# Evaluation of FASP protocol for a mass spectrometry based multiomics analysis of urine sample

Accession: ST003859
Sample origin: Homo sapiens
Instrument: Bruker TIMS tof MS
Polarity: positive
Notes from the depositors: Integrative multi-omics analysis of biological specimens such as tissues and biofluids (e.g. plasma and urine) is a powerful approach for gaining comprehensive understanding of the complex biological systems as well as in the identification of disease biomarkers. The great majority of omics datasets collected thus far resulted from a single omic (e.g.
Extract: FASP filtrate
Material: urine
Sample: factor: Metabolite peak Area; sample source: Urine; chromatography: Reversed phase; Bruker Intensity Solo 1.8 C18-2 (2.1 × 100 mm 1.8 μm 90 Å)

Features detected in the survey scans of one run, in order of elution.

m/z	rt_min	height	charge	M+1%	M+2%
449.248	8.35	2.7e3	-	-	-
297.217	8.35	2.7e3	1	33	-
292.187	8.35	2.5e3	-	-	-
211.130	8.35	2.3e3	-	-	-
333.201	8.35	1.9e3	1	27	-
445.141	8.35	1.9e3	1	32	-
399.157	8.35	1.8e3	-	-	-
387.196	8.36	8.8e3	1	22	-
60.080	8.36	4.4e3	-	-	-
177.125	8.36	3.5e3	-	-	-
81.069	8.36	2.3e3	-	-	-
93.069	8.36	2.2e3	-	-	-
229.140	8.36	1.9e3	-	-	-
292.114	8.37	7.8e3	-	-	-
85.027	8.37	3.7e3	-	-	-
498.229	8.37	2.3e3	1	41	-
353.155	8.37	1.9e3	-	-	-
76.038	8.37	1.8e3	-	-	-
642.340	8.38	6.0e3	1	44	-
417.206	8.38	5.9e3	1	27	-
223.166	8.38	4.7e3	1	19	-
452.241	8.38	3.8e3	1	28	-
233.116	8.38	3.8e3	-	-	-
139.110	8.38	2.4e3	-	-	-
239.175	8.38	2.2e3	-	-	-
135.115	8.38	2.1e3	-	-	-
341.134	8.38	1.7e3	-	-	-
321.202	8.39	4.7e3	-	-	-
457.198	8.39	3.8e3	-	-	-
300.702	8.39	3.7e3	-	-	-
287.195	8.39	2.8e3	-	-	-
409.144	8.39	2.4e3	-	-	-
253.139	8.39	2.3e3	-	-	-
539.241	8.39	2.1e3	-	-	-
235.166	8.39	1.9e3	-	-	-
517.127	8.40	2.9e3	-	-	-
557.263	8.40	2.4e3	-	-	-
332.185	8.40	2.4e3	-	-	-
241.177	8.42	5.9e3	1	20	-
361.135	8.42	3.7e3	1	23	-
326.228	8.42	2.9e3	1	27	-
509.231	8.42	2.0e3	1	45	-
450.170	8.42	1.9e3	-	-	-
444.305	8.43	5.0e3	1	44	12
271.202	8.43	3.4e3	-	-	-
362.249	8.43	2.2e3	-	-	-
342.259	8.43	2.0e3	-	-	-
211.166	8.44	8.6e3	1	19	-
468.199	8.44	7.1e3	1	35	9
285.181	8.44	6.6e3	1	25	-
257.187	8.44	4.7e3	1	25	19
514.258	8.44	3.3e3	1	38	-
497.231	8.44	2.9e3	-	-	-
237.182	8.44	2.5e3	-	-	-
169.120	8.44	1.9e3	-	-	-
363.212	8.45	5.3e3	1	32	-
479.221	8.45	3.5e3	1	34	-
519.213	8.45	2.8e3	-	-	-
593.325	8.45	2.6e3	1	42	-
318.206	8.45	2.3e3	-	-	-
213.088	8.45	2.3e3	-	-	-
233.150	8.45	2.0e3	-	-	-
311.015	8.45	1.7e3	-	-	-
311.145	8.46	7.3e3	1	22	-
369.147	8.46	6.4e3	1	22	-
347.165	8.46	5.6e3	1	18	-
153.125	8.46	3.7e3	-	-	-
329.155	8.46	2.6e3	1	32	-
591.310	8.46	2.4e3	1	38	-
304.114	8.47	2.8e3	-	-	-
430.326	8.47	2.4e3	-	-	-
227.067	8.47	2.1e3	-	-	-
303.130	8.48	4.2e3	1	25	-
142.063	8.49	6.0e3	1	12	-
332.226	8.49	3.0e3	-	-	-
246.092	8.50	8.6e3	-	-	-
344.238	8.50	3.2e3	1	27	-
414.225	8.50	2.8e3	1	33	-
409.178	8.50	2.7e3	-	-	-
525.263	8.50	2.2e3	1	44	-
74.014	8.50	1.9e3	-	-	-
61.006	8.51	4.6e3	-	-	-
356.238	8.51	4.4e3	1	25	-
62.014	8.51	3.5e3	-	-	-
317.109	8.52	1.8e3	-	-	-
541.257	8.52	1.8e3	1	33	-
290.137	8.52	1.8e3	-	-	-
147.074	8.53	9.1e3	1	10	-
125.094	8.53	6.3e3	1	12	-
63.022	8.53	4.5e3	-	-	-
321.090	8.53	4.0e3	1	26	-
189.088	8.53	3.9e3	-	-	-
101.069	8.53	3.9e3	-	-	-
490.258	8.53	3.7e3	-	-	-
507.252	8.53	3.2e3	1	28	-
173.054	8.53	2.4e3	-	-	-
349.233	8.54	7.0e3	1	19	-
354.223	8.54	5.3e3	1	28	-
370.254	8.54	3.5e3	1	32	-
263.088	8.54	3.3e3	-	-	-
383.092	8.54	2.6e3	-	-	-
351.100	8.54	2.2e3	-	-	-
129.064	8.55	8.9e3	-	-	-
253.149	8.55	4.5e3	-	-	-
795.250	8.55	3.5e3	1	42	15
787.353	8.55	2.8e3	-	-	-
84.043	8.57	4.0e3	-	-	-
89.038	8.57	3.4e3	-	-	-
402.279	8.57	3.3e3	1	28	-
408.162	8.57	2.1e3	-	-	-
142.121	8.58	2.3e3	-	-	-
551.169	8.58	9.6e3	1	33	10
130.063	8.58	8.1e3	1	14	-
573.150	8.58	6.0e3	1	33	12
566.278	8.58	1.8e3	-	-	-
53.001	8.58	1.8e3	-	-	-
251.124	8.59	8.7e3	1	17	-
463.151	8.59	7.6e3	-	-	-
459.204	8.59	4.8e3	1	26	-
172.073	8.59	4.8e3	-	-	-
507.216	8.59	4.6e3	1	42	-
85.027	8.59	3.5e3	-	-	-
77.038	8.59	3.2e3	-	-	-
310.694	8.59	3.0e3	-	-	-
269.086	8.59	2.8e3	-	-	-
201.088	8.59	2.1e3	-	-	-
317.207	8.59	2.1e3	-	-	-
407.158	8.60	9.0e3	-	-	-
103.053	8.60	6.9e3	1	14	-
560.320	8.60	2.8e3	-	-	-
332.238	8.61	7.1e3	-	-	-
453.337	8.61	5.1e3	2	57	-
474.167	8.61	1.8e3	-	-	-
565.275	8.62	5.9e3	-	-	-
342.222	8.62	3.9e3	1	24	-
511.247	8.62	2.7e3	1	41	-
299.196	8.62	2.0e3	-	-	-
253.141	8.63	4.5e3	-	-	-
241.140	8.63	2.9e3	1	20	-
475.262	8.63	1.9e3	1	34	-
228.060	8.65	8.4e3	1	12	-
646.241	8.65	5.3e3	1	24	-
265.140	8.65	5.3e3	-	-	-
247.129	8.65	4.7e3	1	21	-
151.073	8.65	4.4e3	-	-	-
211.091	8.65	3.2e3	-	-	-
403.228	8.65	2.4e3	1	32	-
464.153	8.65	2.3e3	-	-	-
398.248	8.65	2.1e3	-	-	-
176.068	8.65	1.9e3	-	-	-
501.201	8.66	5.6e3	1	29	-
207.101	8.66	4.3e3	-	-	-
53.038	8.66	4.2e3	-	-	-
303.128	8.66	3.8e3	1	20	-
51.022	8.66	3.7e3	-	-	-
50.014	8.66	3.4e3	-	-	-
205.083	8.66	3.0e3	-	-	-
235.130	8.66	2.8e3	1	28	-
209.151	8.66	2.0e3	-	-	-
195.063	8.66	2.0e3	-	-	-
81.032	8.66	1.9e3	-	-	-
748.344	8.67	5.9e3	1	42	23
412.210	8.67	4.5e3	1	35	-
501.223	8.67	1.9e3	1	40	-
456.144	8.67	1.8e3	-	-	-
263.135	8.68	2.7e3	-	-	-
191.140	8.68	1.8e3	-	-	-
574.260	8.68	1.7e3	1	52	-
490.246	8.69	4.2e3	-	-	-
278.099	8.69	2.8e3	1	25	-
347.217	8.69	2.3e3	1	19	-
276.156	8.70	8.8e3	-	-	-
331.170	8.70	5.1e3	-	-	-
292.114	8.70	2.9e3	-	-	-
411.157	8.70	2.7e3	1	31	-
329.134	8.70	2.1e3	-	-	-
329.206	8.70	1.7e3	-	-	-
560.299	8.71	5.6e3	1	40	-
509.267	8.71	4.7e3	-	-	-
361.196	8.71	3.7e3	-	-	-
385.143	8.71	2.3e3	-	-	-
440.274	8.71	2.1e3	1	44	-
311.124	8.71	1.7e3	-	-	-
565.254	8.72	8.5e3	1	31	-
349.232	8.72	7.5e3	1	27	-
295.150	8.72	6.1e3	1	18	-
466.201	8.72	5.2e3	1	29	-
203.067	8.72	4.9e3	1	15	-
240.139	8.72	4.5e3	-	-	-
371.163	8.72	4.2e3	-	-	-
277.140	8.72	3.2e3	-	-	-
290.171	8.72	3.0e3	1	28	-
537.225	8.72	2.1e3	-	-	-
253.150	8.73	9.2e3	-	-	-
295.201	8.73	9.0e3	1	26	-
603.304	8.73	7.5e3	1	34	10
367.243	8.73	5.2e3	-	-	-
471.231	8.73	3.7e3	1	48	-
459.231	8.73	2.9e3	-	-	-
585.294	8.73	2.7e3	-	-	-
283.201	8.73	2.3e3	1	20	-
176.104	8.73	2.1e3	1	21	-
269.186	8.73	2.0e3	1	26	-
221.125	8.74	4.2e3	-	-	-
511.276	8.74	3.2e3	1	38	-
447.217	8.74	2.5e3	1	30	-
469.198	8.75	9.7e3	1	28	6
134.094	8.75	8.0e3	-	-	-
529.287	8.75	6.9e3	1	28	-
197.126	8.75	5.6e3	-	-	-
429.206	8.75	3.9e3	-	-	-
217.156	8.75	2.3e3	-	-	-
193.131	8.75	2.0e3	-	-	-
209.114	8.75	1.9e3	-	-	-
203.177	8.75	2.9e3	-	-	-
267.118	8.75	2.6e3	-	-	-
261.118	8.75	1.9e3	1	27	-
273.156	8.75	1.8e3	-	-	-
277.159	8.75	1.8e3	-	-	-
161.057	8.75	1.8e3	-	-	-
455.217	8.76	6.6e3	-	-	-
311.160	8.76	3.6e3	-	-	-
415.227	8.76	3.4e3	1	25	-
227.125	8.76	3.0e3	1	21	-
379.206	8.76	2.5e3	-	-	-
549.153	8.76	2.2e3	1	45	-
305.098	8.76	2.0e3	-	-	-
373.123	8.76	1.7e3	-	-	-
363.100	8.77	5.9e3	1	23	-
187.073	8.77	2.2e3	-	-	-
571.135	8.77	1.9e3	1	32	-
355.113	8.78	6.8e3	1	23	11
221.187	8.78	3.9e3	-	-	-
305.181	8.78	2.3e3	-	-	-
195.099	8.78	1.7e3	-	-	-
133.063	8.79	8.2e3	1	15	-
411.195	8.79	6.5e3	1	28	-
400.264	8.79	5.1e3	1	36	-
477.256	8.79	2.7e3	1	32	-
253.119	8.79	2.6e3	1	22	-
55.053	8.79	1.7e3	-	-	-
235.166	8.80	9.3e3	1	25	-
253.176	8.80	5.3e3	-	-	-
305.206	8.80	5.0e3	-	-	-
536.189	8.80	2.9e3	1	26	-
539.241	8.80	2.3e3	1	41	-
149.058	8.80	2.2e3	-	-	-
244.159	8.81	2.6e3	-	-	-
304.195	8.82	6.5e3	-	-	-
476.157	8.82	3.5e3	-	-	-
424.194	8.83	5.3e3	1	27	-
60.080	8.83	4.5e3	-	-	-
107.047	8.83	2.7e3	-	-	-
499.238	8.83	2.2e3	-	-	-
358.145	8.83	1.7e3	-	-	-
345.201	8.84	2.5e3	-	-	-
85.027	8.85	4.3e3	-	-	-
283.162	8.85	3.9e3	-	-	-
165.089	8.85	2.9e3	-	-	-
535.185	8.86	9.6e3	-	-	-
481.236	8.86	5.7e3	1	34	-
557.263	8.87	8.2e3	-	-	-
514.258	8.87	4.5e3	1	30	-
722.310	8.87	3.1e3	1	35	-
413.209	8.87	2.7e3	1	28	-
751.404	8.87	2.5e3	1	54	-
286.184	8.87	2.4e3	-	-	-
245.150	8.87	1.8e3	-	-	-
239.176	8.88	4.6e3	-	-	-
744.388	8.88	2.9e3	1	33	-
524.249	8.88	2.3e3	-	-	-
476.184	8.88	2.1e3	-	-	-
144.079	8.88	1.7e3	-	-	-
278.171	8.89	9.1e3	1	21	-
261.121	8.89	3.4e3	1	25	-
602.292	8.89	2.3e3	1	52	-
171.135	8.89	2.0e3	-	-	-
243.110	8.89	1.9e3	-	-	-
349.232	8.90	9.2e3	-	-	-
153.125	8.90	5.4e3	1	13	-
489.242	8.90	3.4e3	1	33	-
271.202	8.90	3.3e3	-	-	-
526.265	8.90	3.2e3	-	-	-
354.223	8.90	3.0e3	-	-	-
334.199	8.90	2.6e3	-	-	-
434.175	8.90	2.0e3	-	-	-
508.255	8.90	1.8e3	-	-	-
563.239	8.91	7.5e3	1	31	-
523.247	8.91	6.4e3	-	-	-
363.212	8.91	5.2e3	-	-	-
219.171	8.91	3.9e3	1	24	-
311.196	8.91	3.4e3	-	-	-
221.151	8.91	2.8e3	-	-	-
135.115	8.91	2.7e3	-	-	-
477.166	8.91	2.6e3	-	-	-
435.193	8.91	2.2e3	-	-	-
81.069	8.91	2.1e3	-	-	-
271.150	8.91	1.8e3	-	-	-
541.257	8.92	4.9e3	1	31	-
558.282	8.92	4.9e3	1	30	-
201.161	8.92	3.2e3	-	-	-
466.310	8.92	2.2e3	-	-	-
527.276	8.92	1.9e3	1	40	-
601.289	8.93	6.8e3	-	-	-
279.156	8.93	2.9e3	-	-	-
317.207	8.93	2.4e3	-	-	-
472.212	8.93	2.2e3	1	41	-
505.236	8.93	2.1e3	1	42	-
257.171	8.94	2.5e3	-	-	-
397.180	8.94	2.3e3	-	-	-
299.196	8.94	2.2e3	-	-	-
345.184	8.96	4.1e3	1	21	-
350.236	8.96	2.4e3	-	-	-
237.182	8.96	1.8e3	-	-	-
272.164	8.96	1.8e3	-	-	-
525.262	8.97	8.5e3	-	-	-
320.145	8.97	7.3e3	1	17	-
565.254	8.97	7.0e3	1	31	-
505.201	8.97	6.7e3	1	31	12
507.252	8.97	6.2e3	-	-	-
332.226	8.97	4.0e3	-	-	-
203.068	8.97	3.1e3	-	-	-
367.242	8.97	3.1e3	1	38	-
492.125	8.98	3.1e3	1	29	-
289.212	8.98	2.2e3	-	-	-
129.064	8.98	1.8e3	-	-	-
415.191	8.99	2.8e3	1	33	-
253.140	8.99	2.4e3	-	-	-
287.196	8.99	1.9e3	1	26	-
483.227	9.00	9.0e3	1	26	8
239.161	9.00	5.1e3	-	-	-
292.189	9.00	4.7e3	1	20	-
455.183	9.00	4.0e3	1	25	-
373.142	9.00	1.9e3	-	-	-
281.098	9.00	1.8e3	-	-	-
307.197	9.01	8.4e3	1	23	9
420.181	9.01	5.5e3	1	26	-
463.186	9.01	2.9e3	-	-	-
219.135	9.01	2.4e3	-	-	-
307.112	9.01	2.1e3	-	-	-
267.119	9.02	9.1e3	1	19	-
271.161	9.02	8.4e3	-	-	-
343.134	9.02	8.0e3	1	22	-
511.246	9.02	4.0e3	1	33	-
167.104	9.02	3.7e3	-	-	-
326.192	9.02	3.3e3	-	-	-
325.124	9.02	2.0e3	-	-	-
217.156	9.02	1.9e3	-	-	-
227.136	9.02	1.9e3	-	-	-
149.094	9.02	1.8e3	-	-	-
468.217	9.03	4.0e3	1	31	-
249.108	9.03	3.6e3	-	-	-
435.123	9.03	3.5e3	1	23	18
411.158	9.03	3.3e3	1	29	-
259.093	9.03	3.3e3	-	-	-
130.048	9.03	2.8e3	-	-	-
293.141	9.03	2.1e3	-	-	-
233.150	9.03	1.8e3	-	-	-
207.099	9.04	1.9e3	-	-	-
383.092	9.05	2.1e3	-	-	-
130.063	9.05	1.9e3	-	-	-
360.270	9.05	1.8e3	-	-	-
927.362	9.06	2.1e3	1	51	26
404.295	9.06	2.0e3	-	-	-
644.272	9.07	2.9e3	1	36	-
232.982	9.07	1.8e3	-	-	-
344.238	9.08	8.3e3	1	21	-
317.241	9.09	2.1e3	1	27	-
288.155	9.10	5.8e3	1	27	-
463.152	9.10	2.1e3	-	-	-
219.099	9.10	1.8e3	-	-	-
486.167	9.11	4.8e3	-	-	-
464.211	9.11	4.4e3	-	-	-
205.156	9.12	4.4e3	-	-	-
513.293	9.12	4.3e3	1	33	-
413.173	9.12	2.7e3	1	27	-
435.217	9.13	9.0e3	1	25	-
504.274	9.13	8.0e3	1	28	9
381.186	9.13	5.1e3	1	30	-
524.242	9.13	4.1e3	-	-	-
521.231	9.13	3.5e3	-	-	-
452.243	9.13	3.3e3	1	33	-
197.151	9.13	1.7e3	-	-	-
202.214	9.14	3.6e3	1	23	-
226.141	9.14	2.7e3	-	-	-
751.403	9.14	2.0e3	-	-	-
247.129	9.15	2.4e3	-	-	-
85.027	9.15	1.7e3	-	-	-
292.153	9.16	5.3e3	1	19	-
533.265	9.16	3.7e3	1	37	-
265.140	9.16	3.0e3	-	-	-
509.266	9.16	1.8e3	1	32	-
316.190	9.17	5.6e3	1	23	-
299.233	9.17	4.2e3	-	-	-
281.222	9.17	3.8e3	1	24	-
549.259	9.17	3.3e3	-	-	-
275.127	9.17	2.1e3	-	-	-
279.206	9.17	1.8e3	-	-	-
313.212	9.18	8.7e3	-	-	-
255.156	9.18	7.0e3	1	19	-
